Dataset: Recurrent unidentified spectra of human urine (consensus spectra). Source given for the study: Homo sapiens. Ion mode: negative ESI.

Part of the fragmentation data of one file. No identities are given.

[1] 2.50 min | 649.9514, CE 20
126.904; I=100

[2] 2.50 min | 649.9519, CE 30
126.905; I=100

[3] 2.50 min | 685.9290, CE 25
126.905; I=100

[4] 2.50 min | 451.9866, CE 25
126.905; I=100

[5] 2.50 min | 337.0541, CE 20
96.959; I=5
111.019; I=46
113.024; I=3
155.009; I=100
156.012; I=4
161.045; I=2
181.036; I=20
216.909; I=19
290.924; I=3
293.047; I=3

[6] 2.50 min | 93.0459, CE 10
92.050; I=1
93.035; I=34
93.046; I=100

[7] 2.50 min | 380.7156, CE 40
126.905; I=100

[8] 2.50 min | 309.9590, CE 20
126.905; I=20
138.056; I=8
182.046; I=100
183.049; I=3

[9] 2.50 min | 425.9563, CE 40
78.986; I=3
126.905; I=100

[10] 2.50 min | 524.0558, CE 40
126.905; I=100
252.099; I=5
334.990; I=2

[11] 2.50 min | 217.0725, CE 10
127.040; I=1
137.036; I=1
142.978; I=1
144.945; I=5
173.046; I=1
217.072; I=100

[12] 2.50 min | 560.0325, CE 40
126.905; I=100

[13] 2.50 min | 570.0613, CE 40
126.905; I=100
252.099; I=5
334.990; I=3

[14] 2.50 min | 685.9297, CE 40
126.905; I=100

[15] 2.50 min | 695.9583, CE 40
126.905; I=100

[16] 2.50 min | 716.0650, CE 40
80.965; I=13
111.045; I=24
126.905; I=2
191.002; I=100

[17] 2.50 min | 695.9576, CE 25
126.905; I=100

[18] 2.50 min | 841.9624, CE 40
79.957; I=2
80.965; I=18
111.045; I=35
126.905; I=3
191.002; I=100

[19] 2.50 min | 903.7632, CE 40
126.905; I=100

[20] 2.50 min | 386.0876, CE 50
96.959; I=100
144.081; I=4
254.986; I=2

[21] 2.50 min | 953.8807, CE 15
126.905; I=100
177.023; I=20

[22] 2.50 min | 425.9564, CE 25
126.905; I=100
162.023; I=3
382.009; I=3

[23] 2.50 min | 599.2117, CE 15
274.130; I=3
324.073; I=100
364.104; I=12
416.968; I=3
423.177; I=8
485.178; I=11

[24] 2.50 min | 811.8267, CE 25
126.905; I=100

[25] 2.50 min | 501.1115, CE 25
96.959; I=11
181.036; I=100
182.040; I=5
289.055; I=3
319.066; I=3
386.083; I=5

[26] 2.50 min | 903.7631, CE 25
126.905; I=100

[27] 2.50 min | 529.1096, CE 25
138.056; I=4
181.037; I=7
182.046; I=100
324.073; I=2
529.108; I=3

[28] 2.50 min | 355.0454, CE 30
96.959; I=100
113.023; I=2
122.024; I=13
166.018; I=20
180.030; I=3
234.869; I=2
275.963; I=5

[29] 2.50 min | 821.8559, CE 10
126.905; I=100

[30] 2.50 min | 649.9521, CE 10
126.905; I=100
649.950; I=13

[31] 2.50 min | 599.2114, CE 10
181.036; I=2
274.130; I=3
324.073; I=100
364.104; I=14
416.968; I=3
423.177; I=22
467.168; I=7
485.178; I=60
599.210; I=9

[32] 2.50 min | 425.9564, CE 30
126.905; I=100
162.023; I=2

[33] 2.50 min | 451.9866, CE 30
126.905; I=100

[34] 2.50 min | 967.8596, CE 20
111.045; I=2
191.002; I=100

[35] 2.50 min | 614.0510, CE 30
60.993; I=9
88.988; I=100
126.905; I=7
253.083; I=3
270.110; I=2

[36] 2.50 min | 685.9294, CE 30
126.905; I=100

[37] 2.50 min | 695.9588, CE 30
126.905; I=100

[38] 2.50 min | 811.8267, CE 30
126.905; I=100

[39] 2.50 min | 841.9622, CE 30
80.965; I=5
111.045; I=9
126.905; I=2
191.002; I=100

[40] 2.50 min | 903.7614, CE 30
126.905; I=100

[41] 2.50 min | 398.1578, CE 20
96.960; I=1
126.905; I=3
326.136; I=46
327.139; I=2
398.157; I=100

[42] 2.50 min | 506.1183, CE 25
181.037; I=100
324.073; I=2

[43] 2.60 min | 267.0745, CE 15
135.031; I=15
251.941; I=1
267.074; I=100

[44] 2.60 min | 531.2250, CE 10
332.922; I=1
410.204; I=2
444.192; I=1
531.224; I=100

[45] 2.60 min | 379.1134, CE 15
181.037; I=100
310.995; I=6
332.977; I=5

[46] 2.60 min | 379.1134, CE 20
181.037; I=100
310.995; I=4
332.977; I=4

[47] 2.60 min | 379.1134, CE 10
181.037; I=100
310.995; I=5
332.977; I=5
379.112; I=3

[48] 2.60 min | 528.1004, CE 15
181.037; I=92
324.073; I=4
528.099; I=100

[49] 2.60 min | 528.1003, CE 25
181.037; I=100
324.073; I=2
528.099; I=3

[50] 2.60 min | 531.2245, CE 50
96.008; I=73
98.023; I=82
102.001; I=20
109.016; I=17
113.034; I=17
113.071; I=26
130.086; I=80
165.102; I=16
182.092; I=100
216.080; I=30

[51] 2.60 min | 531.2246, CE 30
96.008; I=39
120.011; I=14
130.086; I=21
182.092; I=49
210.076; I=32
216.080; I=42
227.103; I=39
279.109; I=100
410.204; I=68
444.191; I=20

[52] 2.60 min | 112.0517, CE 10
112.016; I=2
112.051; I=100

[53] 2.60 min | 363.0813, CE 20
181.036; I=100
182.040; I=3

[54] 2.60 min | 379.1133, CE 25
181.037; I=100

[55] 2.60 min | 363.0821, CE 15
181.037; I=100

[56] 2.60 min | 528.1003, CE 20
181.037; I=100
324.073; I=3
528.099; I=18

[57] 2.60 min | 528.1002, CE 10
181.037; I=9
528.099; I=100

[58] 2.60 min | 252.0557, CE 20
124.007; I=100
252.055; I=63

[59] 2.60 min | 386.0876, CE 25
96.959; I=100
267.074; I=17
298.976; I=3
342.000; I=2

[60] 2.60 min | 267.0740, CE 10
135.031; I=2
267.073; I=100
